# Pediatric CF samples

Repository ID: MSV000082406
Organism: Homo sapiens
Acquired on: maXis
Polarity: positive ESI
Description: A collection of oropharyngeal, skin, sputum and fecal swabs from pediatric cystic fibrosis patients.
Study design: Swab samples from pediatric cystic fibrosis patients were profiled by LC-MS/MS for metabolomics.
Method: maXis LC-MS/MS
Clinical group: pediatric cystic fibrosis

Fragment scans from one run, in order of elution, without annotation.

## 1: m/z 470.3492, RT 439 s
133.0855; 1000
177.1105; 600
89.0607; 466
221.1381; 359
199.1241; 240
375.1950; 213
265.1596; 189
195.1225; 186
129.0678; 181
131.0713; 173
134.0901; 166
333.1906; 162
377.2164; 147
365.1318; 138
468.2998; 137
227.2424; 136
421.2603; 134
178.1156; 132
464.1885; 130
188.1006; 120
450.3641; 116
467.7776; 115

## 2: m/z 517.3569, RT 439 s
177.1129; 1000
515.3673; 888
133.0866; 809
221.1372; 584
333.1821; 468
283.1812; 348
375.1925; 321
155.0982; 306
117.0911; 272
476.4232; 230
332.1830; 202
508.8389; 197
377.2180; 192
147.0859; 187
205.1457; 184
415.2603; 184
515.8221; 184
199.0970; 183
351.1855; 181
417.2361; 172
89.0607; 166
134.0886; 164

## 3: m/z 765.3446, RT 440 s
365.1343; 1000
423.1976; 383
366.1370; 201
424.2018; 93
367.1386; 42

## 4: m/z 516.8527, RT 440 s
133.0841; 1000
221.1354; 317
177.1137; 241
89.0561; 241
289.1608; 237
515.3289; 201
283.1703; 183
275.1546; 169
514.3013; 160
144.0765; 158
117.0905; 151
262.1106; 143
290.1589; 143
375.1978; 142
178.1174; 133
377.2201; 133
406.2646; 129
319.2206; 124
341.1911; 123
316.1798; 115
514.8083; 109
232.2381; 107

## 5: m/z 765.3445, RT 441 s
365.1345; 1000
423.1974; 399
366.1380; 209
424.1998; 103
367.1381; 35
471.1383; 34
291.2310; 27
177.1093; 22

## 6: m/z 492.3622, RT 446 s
133.0845; 1000
177.1113; 759
221.1369; 611
89.0575; 473
333.1842; 292
239.1434; 262
489.3731; 210
134.0919; 155
283.1685; 135
265.1582; 134
183.2095; 131
124.0792; 129
178.1138; 127
353.2178; 123
377.2173; 123
289.1544; 118
161.0956; 114
481.2516; 114
199.1235; 111
435.2228; 111
149.1305; 104
179.1233; 103

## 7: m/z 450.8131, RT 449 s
133.0867; 1000
177.1139; 665
433.1917; 494
221.1346; 344
437.2326; 281
241.2137; 272
413.2824; 253
377.2098; 245
89.0592; 237
134.0903; 191
188.1022; 188
283.1713; 184
149.0610; 182
333.1868; 179
371.2089; 155
393.2094; 148
353.1905; 140
195.1267; 140
340.2098; 138
131.0727; 133
351.1987; 129
135.0986; 126

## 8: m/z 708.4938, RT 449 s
708.4919; 1000
365.1350; 322
366.1364; 84
367.1345; 23
184.0726; 19

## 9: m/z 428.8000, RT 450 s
133.0862; 1000
177.1106; 420
283.1712; 417
117.0898; 312
221.1333; 244
333.1920; 236
375.1954; 218
144.0781; 200
89.0613; 174
415.2592; 162
328.1917; 152
183.1039; 146
407.2067; 143
274.1707; 140
310.1972; 139
79.0573; 138
265.1724; 137
275.2134; 135
420.2232; 135
203.1853; 128
206.9965; 127
354.2371; 127

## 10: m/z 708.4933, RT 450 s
708.4922; 1000
365.1348; 452
366.1360; 79
367.1372; 16

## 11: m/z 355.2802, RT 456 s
355.2812; 1000
191.0769; 110
339.2318; 98
217.0959; 81
286.1974; 70
135.0830; 69
166.0799; 67
324.1924; 58
278.0037; 55
172.0292; 54
261.1182; 49
277.1383; 49
103.0275; 47
315.3747; 47
339.2987; 46
250.2371; 45
272.1367; 45
131.0162; 44
119.0218; 43
229.2037; 43
150.0632; 42
353.2780; 42

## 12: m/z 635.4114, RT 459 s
635.4136; 1000
633.4130; 168
337.1032; 150
632.4406; 45
632.4164; 38
591.3733; 28
385.1777; 28
319.2278; 25
338.1059; 23
343.2163; 21
321.2042; 21
133.0841; 19
163.0711; 18
362.2354; 18
466.2018; 17
337.3459; 17
109.0984; 16
340.2173; 16
633.2017; 16
631.2708; 16
265.1510; 15
335.1898; 15

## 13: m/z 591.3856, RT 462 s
591.3851; 1000
589.3903; 234
547.3525; 30
531.3867; 21
295.2323; 20
337.1094; 19
340.2213; 19
393.3506; 18
573.4177; 15
359.1901; 14
532.3836; 14
548.3669; 14
193.0502; 14
222.1326; 14
273.1802; 14
351.0804; 14
333.3052; 13
369.1565; 13
431.3161; 13
321.1642; 13
324.2702; 13
366.2489; 13

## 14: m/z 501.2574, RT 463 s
501.2560; 1000
445.1927; 336
215.0444; 261
371.1198; 209
399.1919; 177
401.2042; 142
427.1813; 134
343.1261; 128
233.0566; 89
389.1310; 89
345.1427; 66
289.0770; 52
499.3920; 46
271.0788; 39
297.0480; 38
327.1325; 38
400.1885; 37
269.0533; 28
446.1997; 26
315.0586; 25
149.0637; 25
344.1321; 25

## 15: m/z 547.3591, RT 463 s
547.3596; 1000
545.3637; 547
337.1051; 255
234.0790; 54
233.0768; 38
362.2256; 36
105.0669; 35
310.1332; 34
503.3257; 34
165.0916; 34
338.1520; 32
376.2479; 31
175.0761; 30
320.2260; 28
216.0161; 28
333.2167; 28
163.1497; 28
307.0162; 27
147.0790; 25
363.1571; 25
488.3685; 25
487.4983; 25

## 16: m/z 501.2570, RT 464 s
501.2549; 1000
215.0443; 429
445.1927; 303
401.2024; 138
371.1206; 109
446.1931; 109
343.1297; 91
158.9832; 85
289.0767; 69
271.0686; 69
399.1936; 68
427.1886; 66
389.1342; 65
499.3667; 61
344.1255; 60
319.1331; 54
443.3275; 46
345.1392; 45
334.0832; 44
327.1307; 40
296.2209; 38
359.1963; 37

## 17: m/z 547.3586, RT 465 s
547.3586; 1000
545.3640; 781
337.1005; 114
487.3698; 64
117.0898; 62
329.2060; 57
233.0756; 49
338.1187; 48
459.3113; 36
329.0848; 35
235.1219; 35
544.3887; 34
410.7794; 33
319.1410; 33
417.2038; 33
489.3651; 32
85.1007; 31
503.3346; 31
362.2277; 30
287.1446; 29
296.1911; 29
397.0842; 28

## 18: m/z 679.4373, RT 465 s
679.4383; 1000
365.1345; 515
677.4741; 207
337.1029; 166
366.1378; 92
338.1084; 51
325.1956; 47
365.0902; 28
447.6756; 25
635.4039; 24
166.0887; 22
333.3067; 20
357.2441; 19
235.0966; 18
677.6177; 18
133.0861; 17
143.0795; 17
643.2974; 17
183.2112; 16
219.8330; 16
331.2042; 16
359.1980; 16

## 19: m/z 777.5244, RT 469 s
445.2306; 1000
355.2800; 802
446.2351; 205
356.2844; 163
389.1687; 32
447.2371; 32

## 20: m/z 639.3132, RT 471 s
325.1972; 1000
337.1031; 695
326.1999; 211
338.1068; 146
637.4114; 27
636.4143; 25
327.2047; 25
339.1081; 21

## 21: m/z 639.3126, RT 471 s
325.1968; 1000
337.1027; 730
326.1989; 173
338.1056; 100
339.1103; 32
637.4013; 25
327.1994; 21
277.2178; 21

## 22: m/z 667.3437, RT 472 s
365.1342; 1000
664.4664; 734
325.1973; 628
355.2799; 290
665.4689; 223
663.4621; 196
366.1367; 183
326.2015; 120
133.0883; 27
356.2806; 27
665.1856; 25
365.1944; 22

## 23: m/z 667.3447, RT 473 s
365.1349; 1000
664.4662; 711
325.1965; 591
663.4628; 280
665.4678; 266
355.2808; 249
366.1377; 194
326.1998; 120
356.2824; 32
486.4128; 23
233.0737; 23

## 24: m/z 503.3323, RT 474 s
501.3727; 1000
503.3315; 478
443.3239; 80
444.3414; 42
485.3441; 42
484.7698; 36
500.3649; 33
393.0543; 31
363.2325; 31
239.1666; 30
352.6918; 30
415.1832; 30
355.2205; 28
241.0177; 27
241.1555; 27
291.0770; 27
145.0132; 26
292.1953; 26
149.0117; 26
164.9160; 25
150.0658; 24
459.3033; 24

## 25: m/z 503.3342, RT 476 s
501.3747; 1000
503.3387; 377
485.3398; 131
459.2900; 98
415.2706; 72
501.2593; 64
433.2896; 63
443.3385; 63
445.2223; 61
310.1644; 49
500.3825; 41
447.1806; 40
371.2399; 36
160.1161; 34
174.0755; 33
187.1461; 33
493.3123; 33
346.2375; 31
459.3404; 31
151.1134; 30
121.0970; 30
242.1988; 30

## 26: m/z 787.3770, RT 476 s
445.2312; 1000
184.0720; 253
446.2320; 188
355.2788; 124
389.1711; 74
447.2402; 58
365.1335; 43
451.2701; 42
133.0852; 37
325.1961; 31
356.2882; 31
501.2362; 22
603.5329; 21
499.1671; 21
773.5674; 21

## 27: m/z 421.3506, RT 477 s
152.9939; 1000
180.9889; 822
162.9785; 486
134.9832; 347
198.9991; 45
89.0593; 40
153.9963; 35
121.0951; 29
171.0054; 27
237.0525; 26
106.9888; 22
98.9825; 21

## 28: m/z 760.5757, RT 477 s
445.2318; 1000
184.0718; 343
446.2313; 263
133.0864; 150
760.5731; 124
389.1691; 96
177.1090; 86
337.1010; 84
221.1373; 56
547.3281; 56
89.0600; 54
743.5491; 52
315.0961; 51
197.2273; 46
285.2801; 44
447.2359; 38
451.2644; 38
338.1031; 31
185.0718; 29
259.0359; 29
329.3015; 27
155.1786; 25

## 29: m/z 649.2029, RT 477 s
337.1029; 1000
649.2030; 529
527.1666; 349
149.0597; 291
647.4174; 191
105.0324; 75
528.1699; 67
338.1079; 64
365.1363; 55
163.0755; 52
585.4125; 26
529.1604; 23
335.2151; 22

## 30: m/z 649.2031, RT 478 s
649.2029; 1000
337.1034; 697
149.0587; 228
647.4139; 101
527.1686; 96
365.1363; 74
338.1054; 53
150.0632; 45
105.0342; 41
355.2805; 33
528.1676; 33
163.0783; 26
337.2780; 17
585.4133; 17
363.1213; 16
339.1128; 15
356.2850; 15

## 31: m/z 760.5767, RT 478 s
184.0733; 1000
445.2329; 678
451.2657; 404
133.0866; 332
177.1135; 145
760.5814; 145
337.1035; 127
389.1690; 123
241.2510; 111
221.1350; 107
185.0723; 99
89.0595; 94
197.2240; 92
149.0581; 91
446.2335; 90
131.0686; 78
184.1036; 73
445.3431; 67
447.2372; 67
167.0631; 59
758.5610; 59
141.1612; 55

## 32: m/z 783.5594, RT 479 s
355.2803; 1000
451.2638; 324
356.2830; 183
452.2664; 88
184.0702; 74
357.2903; 25
445.2292; 21

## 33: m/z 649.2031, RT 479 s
649.2028; 1000
337.1031; 409
149.0592; 249
527.1654; 71
105.0333; 58
338.1050; 54
150.0626; 37
528.1703; 34
365.1351; 30
193.0876; 24
647.4171; 24
363.1170; 15
647.4687; 12
457.1159; 11
339.1063; 11
147.0424; 11
119.0492; 9

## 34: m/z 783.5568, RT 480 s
355.2792; 1000
356.2841; 201
451.2658; 199
497.2709; 92
184.0718; 62
452.2741; 56
445.2213; 31
357.2856; 26
498.2754; 24
355.3625; 22

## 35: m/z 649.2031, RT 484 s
337.1039; 1000
649.2027; 374
338.1062; 207
149.0573; 74
365.1349; 53
647.4455; 32
527.1736; 26
647.2129; 20

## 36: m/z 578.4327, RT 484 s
397.3459; 1000
575.4127; 896
576.4162; 825
337.1040; 538
365.1330; 363
398.3489; 286
338.1060; 196
291.2167; 185
366.1386; 184
389.2506; 176
175.1362; 163
407.2985; 160
415.3709; 151
233.1792; 150
447.2996; 138
157.1200; 129
261.1080; 108
339.1082; 103
117.0915; 102
217.0450; 92
191.0665; 91
209.1163; 86

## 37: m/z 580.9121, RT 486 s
133.0837; 1000
567.4431; 997
177.1119; 792
337.1019; 508
371.2305; 401
397.3461; 335
579.3484; 312
233.1713; 309
221.1356; 301
175.1304; 243
398.3467; 239
285.2759; 219
117.0898; 198
563.3743; 187
89.0606; 177
267.1218; 170
283.1706; 169
317.2075; 169
399.3498; 169
326.2010; 166
329.3083; 160
186.1188; 154

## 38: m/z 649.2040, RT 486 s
337.1030; 1000
649.2036; 165
338.1050; 151
149.0581; 44
647.4409; 38

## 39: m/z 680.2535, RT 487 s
365.1341; 1000
337.1028; 448
366.1378; 299
677.4827; 131
338.1049; 125
678.4897; 57
367.1498; 36
677.2390; 32
339.1117; 31
369.2961; 21
365.2008; 20

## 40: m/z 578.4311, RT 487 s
337.1037; 1000
575.4064; 724
365.1365; 688
397.3458; 636
576.4086; 307
338.1058; 276
261.1059; 239
398.3480; 194
233.1710; 158
366.1401; 127
175.1302; 122
267.1660; 122
133.0936; 113
325.2036; 107
247.2035; 89
311.1467; 89
244.1542; 82
395.3672; 81
228.1333; 81
438.7849; 79
117.0931; 76
339.1013; 76

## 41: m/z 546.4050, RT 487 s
546.4022; 1000
337.1031; 422
219.1361; 62
233.0719; 56
121.0644; 52
355.2245; 51
311.2561; 46
317.2116; 46
267.0076; 45
544.3892; 43
164.9215; 43
123.1112; 42
145.1093; 42
467.2325; 41
301.2047; 39
179.0284; 38
357.2317; 36
147.0760; 35
173.1097; 34
323.1441; 34
393.7865; 33
131.0318; 33

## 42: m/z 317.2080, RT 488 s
105.0321; 1000
149.0594; 664
106.0384; 223
150.0617; 155
89.0230; 68
267.1618; 68
139.0206; 64
113.0630; 63
223.0758; 51
185.1121; 46
119.0855; 43
278.1633; 38
301.1633; 38
272.9780; 35

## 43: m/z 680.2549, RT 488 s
365.1349; 1000
337.1034; 450
677.4781; 215
366.1349; 137
678.4825; 97
338.1071; 86
367.1372; 56
677.2409; 43

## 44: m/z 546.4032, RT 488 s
546.4066; 1000
337.1018; 197
233.0784; 54
338.1022; 52
233.1155; 34
413.2581; 26
528.3144; 25
306.2211; 24
234.1618; 23
251.1273; 23
267.1370; 23
314.2080; 23
177.1173; 21
455.2303; 21
459.3036; 21
256.9901; 21
249.0679; 21
307.2091; 21
383.2449; 20
125.1007; 20
237.0336; 20
356.2304; 19

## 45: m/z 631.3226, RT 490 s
337.1030; 1000
629.2355; 261
338.1070; 202
261.1083; 85
409.1244; 68
629.4380; 38
507.1981; 37
339.1096; 23
410.1212; 22
508.1951; 22
317.2069; 21
287.0876; 20

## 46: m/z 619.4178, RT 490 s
325.1965; 1000
616.4266; 207
326.2017; 127
617.4175; 114
325.2724; 86
365.1399; 56
325.1592; 54
311.2566; 54
163.0741; 51
337.1057; 48
451.2645; 31
487.2854; 28
317.2013; 28
446.3055; 28
318.2137; 27
133.0972; 27
251.1623; 26
309.1423; 25
154.0878; 24
263.1250; 23
429.2549; 22
616.5364; 21

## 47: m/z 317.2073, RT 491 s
105.0343; 1000
149.0585; 859
89.0243; 114
95.0856; 98
106.0378; 97
161.1352; 95
215.1284; 94
118.0617; 90
111.0788; 84
303.1743; 84
159.1137; 80
237.1198; 80
175.1462; 78
246.2269; 77
275.1215; 73
150.0514; 65
268.1685; 65
179.1041; 64
149.0300; 63
262.1470; 63
160.0919; 62
125.1061; 60

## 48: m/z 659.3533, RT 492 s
365.1351; 1000
451.2617; 369
366.1368; 336
337.1036; 108
163.0758; 77
135.0804; 72
355.2918; 55
189.0222; 53
233.0783; 48
452.2724; 48
657.3884; 45
614.9097; 44
177.1134; 42
328.1664; 38
85.1144; 36
262.1185; 34
159.1192; 34
124.9999; 33
210.1148; 33
462.3586; 32
499.2697; 31
527.8784; 31

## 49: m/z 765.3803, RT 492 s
451.2649; 1000
337.1033; 395
452.2687; 299
338.1065; 89
453.2701; 55
184.0745; 32
339.1101; 22

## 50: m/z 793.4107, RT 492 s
451.2647; 1000
365.1324; 507
452.2702; 289
366.1341; 150
453.2667; 92
369.2970; 89
775.5302; 54
184.0752; 51
337.1063; 50
89.0596; 44
605.5566; 41
495.2505; 36
381.1810; 35
479.2451; 31
149.0642; 30
133.0843; 27
333.7200; 25
615.4182; 25
776.5747; 25
320.9749; 24
523.5685; 23
367.1325; 23

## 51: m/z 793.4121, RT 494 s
451.2649; 1000
365.1343; 717
452.2728; 276
366.1404; 150
337.0983; 134
635.3772; 123
184.0712; 105
775.5244; 104
149.0582; 89
369.2950; 89
445.2234; 73
477.2425; 69
207.1033; 61
791.5330; 61
367.1356; 60
636.3712; 60
347.3258; 58
153.0938; 56
495.2484; 53
301.1058; 51
311.2988; 50
520.7377; 46

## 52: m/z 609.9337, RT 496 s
395.3672; 1000
608.3685; 952
117.0906; 730
233.1743; 450
291.2159; 374
175.1314; 322
607.3052; 303
396.3709; 273
295.2215; 264
327.1976; 262
118.0915; 253
317.2012; 236
609.9390; 215
445.3250; 206
397.3424; 188
171.0995; 179
489.3284; 174
177.1289; 169
277.2106; 155
505.3400; 155
103.9841; 153
133.1019; 153

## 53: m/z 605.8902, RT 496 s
365.1349; 1000
117.0912; 603
603.4037; 310
337.1086; 275
597.3819; 259
366.1373; 258
261.1060; 215
213.0531; 189
177.1154; 183
233.1732; 152
597.8817; 150
405.8224; 146
291.2314; 144
587.3876; 133
311.2439; 132
291.2125; 130
291.1533; 127
477.2103; 120
565.2516; 120
257.0739; 116
293.2121; 116
407.1958; 116

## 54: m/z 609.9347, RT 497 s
117.0916; 1000
608.3672; 676
233.1746; 430
175.1334; 403
395.3659; 228
337.1006; 188
313.1960; 166
447.2909; 166
396.3656; 156
89.0635; 124
284.1746; 121
607.4054; 121
177.1121; 114
176.1360; 112
349.2566; 109
267.1564; 106
291.2302; 106
535.2779; 105
429.2793; 104
365.1368; 99
255.1492; 95
338.1022; 95

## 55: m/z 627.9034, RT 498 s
325.1985; 1000
337.1044; 847
619.3892; 804
177.1093; 588
393.3539; 524
611.4709; 518
133.0866; 438
429.3702; 406
277.2168; 283
612.4676; 245
395.3618; 241
619.8892; 229
141.1641; 224
338.1037; 205
301.0941; 184
326.1961; 183
221.1423; 182
137.1332; 177
396.3687; 166
617.9141; 164
283.1765; 162
327.2013; 157

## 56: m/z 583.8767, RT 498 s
575.3644; 1000
567.4438; 959
371.2315; 886
337.1017; 881
177.1108; 838
169.0275; 657
581.3007; 487
411.1372; 439
89.0627; 386
455.1701; 379
197.2240; 368
133.0874; 339
265.1588; 336
568.4440; 330
283.2538; 323
477.2146; 314
494.3262; 305
581.4188; 273
186.0745; 262
459.2733; 262
135.0949; 260
494.8040; 260

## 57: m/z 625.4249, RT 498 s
325.1960; 1000
133.0853; 672
411.3594; 606
177.1115; 306
169.0254; 264
89.0594; 260
337.1099; 258
279.2348; 200
415.2468; 194
429.3697; 175
393.3444; 158
611.4686; 148
338.1086; 130
386.2193; 128
395.3674; 127
617.4011; 125
623.3354; 123
417.2912; 116
277.2187; 115
295.2218; 110
208.0912; 106
619.8777; 104

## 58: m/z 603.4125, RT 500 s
365.1339; 1000
169.0254; 242
366.1358; 207
233.1742; 156
257.0760; 138
117.0952; 116
133.0874; 116
261.1072; 116
337.1017; 110
273.2401; 108
301.1081; 103
601.3981; 99
597.3846; 97
566.2634; 96
331.2173; 95
177.1088; 78
229.2249; 71
477.1976; 70
320.7361; 70
389.2484; 69
381.1227; 66
87.0403; 62

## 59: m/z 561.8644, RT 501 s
559.4014; 1000
261.1081; 981
325.1966; 824
133.0841; 632
553.3408; 447
301.1064; 352
337.1019; 344
141.1608; 311
375.1954; 301
163.0819; 276
398.3571; 252
273.2491; 249
95.0867; 224
249.1516; 221
169.0249; 214
177.1128; 209
142.1624; 195
117.0883; 193
269.1338; 183
127.0755; 181
544.2144; 180
152.0917; 178

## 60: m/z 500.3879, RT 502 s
165.0919; 1000
289.2479; 969
121.0641; 961
497.3601; 741
209.1131; 556
181.0902; 363
383.2621; 360
179.1381; 336
255.0868; 324
201.1264; 321
134.1051; 312
401.2900; 306
119.0536; 297
85.1024; 294
123.0738; 294
343.0628; 288
238.0274; 285
498.8168; 285
89.0574; 273
161.1263; 273
333.2810; 273
317.2082; 270
